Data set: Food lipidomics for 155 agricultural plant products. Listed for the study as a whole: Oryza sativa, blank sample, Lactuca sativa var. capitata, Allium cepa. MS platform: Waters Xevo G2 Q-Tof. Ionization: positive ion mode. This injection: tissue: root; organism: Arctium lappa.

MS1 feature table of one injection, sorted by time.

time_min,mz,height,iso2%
3.44,559.474,3.9e2,-
3.44,399.393,2.9e2,-
3.45,147.932,9.5e2,-
3.45,190.956,8.1e2,-
3.45,568.413,6.1e2,-
3.45,488.403,2.8e2,-
3.45,664.514,4.8e2,-
3.45,826.586,3.2e2,-
3.45,713.480,3.7e2,-
3.45,566.381,3.6e2,-
3.45,730.508,3.4e2,-
3.45,118.083,3.0e2,-
3.46,785.576,5.4e2,-
3.46,798.586,3.7e2,-
3.46,722.491,3.5e2,-
3.46,371.325,2.8e2,-
3.46,604.453,2.7e2,-
3.46,690.510,8.6e2,-
3.46,771.564,3.2e2,-
3.47,392.283,7.4e2,-
3.47,846.422,6.9e2,-
3.47,827.581,6.2e2,-
3.47,800.597,3.1e2,-
3.48,796.557,4.7e2,-
3.48,756.563,3.8e2,-
3.48,848.446,3.3e2,-
3.49,722.517,9.0e2,-
3.49,569.428,7.8e2,-
3.49,170.129,6.4e2,-
3.49,848.413,3.8e2,-
3.49,784.552,3.3e2,-
3.49,111.092,2.8e2,-
3.49,707.460,6.9e2,-
3.49,766.531,6.4e2,-
3.49,849.423,3.3e2,-
3.50,764.519,8.9e2,-
3.50,772.556,4.9e2,-
3.50,743.511,3.3e2,-
3.50,399.351,2.9e2,-
3.51,786.541,6.8e2,-
3.51,782.569,6.4e2,-
3.51,995.640,5.4e2,-
3.52,798.547,5.7e2,-
3.52,775.524,5.6e2,-
3.52,1044.476,4.4e2,-
3.52,753.525,3.6e2,-
3.52,969.628,3.2e2,-
3.52,774.597,3.0e2,-
3.53,1045.508,7.0e2,-
3.53,691.519,5.6e2,-
3.53,712.486,4.7e2,-
3.53,571.467,4.1e2,-
3.53,129.102,3.7e2,-
3.53,786.529,3.6e2,-
3.53,855.479,3.0e2,-
3.54,149.931,9.5e2,-
3.54,758.562,8.0e2,-
3.54,712.495,5.6e2,-
3.54,279.160,4.3e2,-
3.55,830.559,8.9e2,-
3.55,774.569,5.5e2,-
3.55,419.311,4.9e2,-
3.55,797.560,4.3e2,-
3.57,822.517,6.9e2,-
3.58,599.513,9.1e2,-
3.58,821.529,6.6e2,-
3.58,562.488,3.2e2,-
3.58,339.343,3.2e2,-
3.59,838.573,5.9e2,-
3.59,716.521,4.5e2,-
3.59,691.511,3.3e2,-
3.60,1556.083,5.9e2,-
3.60,392.281,4.7e2,-
3.60,606.460,3.1e2,-
3.62,763.559,6.6e2,-
3.62,801.516,5.6e2,-
3.62,804.563,4.6e2,-
3.62,167.031,3.6e2,-
3.62,1523.056,3.2e2,-
3.65,798.578,4.4e2,-
3.65,830.574,3.5e2,-
3.65,772.547,3.2e2,-
3.66,392.286,4.1e2,-
3.66,111.092,3.5e2,-
3.69,615.502,9.4e2,-
3.69,796.541,7.2e2,-
3.69,169.133,4.9e2,-
3.69,866.580,3.6e2,-
3.69,671.463,3.3e2,-
3.72,688.485,4.6e2,-
3.72,799.569,4.6e2,-
3.75,776.545,7.0e2,-
3.75,807.577,6.5e2,-
3.75,806.560,5.1e2,-
3.75,785.543,3.6e2,-
3.75,799.525,3.2e2,-
3.78,1489.028,6.4e2,-
3.78,428.385,5.8e2,-
3.78,886.445,5.0e2,-
3.84,787.575,5.2e2,-
3.84,1454.000,5.0e2,-
3.87,188.957,7.3e2,-
3.87,170.130,4.6e2,-
3.91,445.362,4.6e2,-
3.95,1467.051,5.9e2,-
4.00,184.076,8.7e2,-
4.00,782.777,8.6e2,-
4.00,600.507,7.8e2,-
4.00,1520.090,5.7e2,-
4.00,890.473,3.0e2,-
4.03,689.503,2.8e2,-
4.07,688.508,6.3e2,-
4.10,762.517,5.4e2,-
4.10,691.523,4.2e2,-
4.10,888.458,2.8e2,-
4.12,810.606,7.3e2,-
4.12,773.574,4.0e2,-
4.15,184.071,4.2e2,-
4.15,688.483,3.3e2,-
4.17,190.958,8.2e2,-
4.17,1528.136,3.8e2,-
4.17,1445.058,3.8e2,-
4.21,798.572,6.8e2,-
4.21,1496.097,5.6e2,-
4.21,1514.074,4.0e2,-
4.24,866.464,3.2e2,-
4.26,1458.076,6.8e2,-
4.26,759.346,4.4e2,-
4.28,149.931,7.6e2,-
4.31,744.572,9.4e2,-
4.31,149.928,8.0e2,-
4.31,712.488,7.6e2,-
4.31,738.508,7.2e2,-
4.31,697.475,6.1e2,-
4.31,577.507,4.7e2,-
4.33,147.931,8.6e2,-
4.33,692.520,5.9e2,-
4.33,673.483,4.4e2,-
4.33,769.547,4.3e2,-
4.33,840.620,4.2e2,-
4.33,149.018,3.8e2,-
4.33,710.470,3.2e2,-
4.36,644.542,5.8e2,-
4.36,593.515,5.4e2,-
4.36,692.531,3.9e2,-
4.39,777.551,9.1e2,-
4.39,842.640,7.7e2,-
4.39,813.614,3.7e2,-
4.43,188.960,8.2e2,-
4.43,963.683,4.7e2,-
4.43,618.516,4.3e2,-
4.45,778.520,7.8e2,-
4.45,804.560,3.6e2,-
4.47,167.030,4.0e2,-
4.47,910.539,3.3e2,-
4.48,800.622,3.6e2,-
4.49,763.590,2.8e2,-
4.50,149.023,6.3e2,-
4.50,171.148,3.6e2,-
4.50,719.464,3.3e2,-
4.50,779.546,3.1e2,-
4.50,139.121,3.0e2,-
4.51,170.127,8.4e2,-
4.51,811.584,4.6e2,-
4.51,430.380,4.1e2,-
4.51,128.107,2.9e2,-
4.53,445.370,8.2e2,31
4.53,734.584,4.8e2,-
4.54,748.619,4.4e2,-
4.54,717.518,4.0e2,-
4.54,575.500,3.6e2,-
4.54,207.158,3.1e2,-
4.55,722.404,6.1e2,-
4.55,1252.967,4.7e2,-
4.55,704.563,3.2e2,-
4.57,190.956,8.3e2,-
4.57,1251.986,7.6e2,-
4.57,748.604,7.6e2,-
4.57,715.504,5.4e2,-
4.57,706.562,4.0e2,-
4.58,647.544,7.7e2,-
4.58,188.957,6.4e2,-
4.58,594.515,5.3e2,-
4.58,661.540,3.8e2,-
4.60,691.509,8.3e2,-
4.60,854.597,5.5e2,-
4.60,392.286,3.8e2,-
4.63,744.521,6.9e2,-
4.63,824.629,5.1e2,-
4.63,778.554,4.7e2,-
4.63,171.153,3.2e2,-
4.65,770.565,9.0e2,-
4.65,149.027,7.0e2,-
4.65,808.575,4.1e2,-
4.65,688.479,3.8e2,-
4.67,785.591,6.1e2,-
4.67,908.515,4.2e2,-
4.67,692.588,3.2e2,-
4.67,825.615,3.2e2,-
4.67,392.292,3.0e2,-
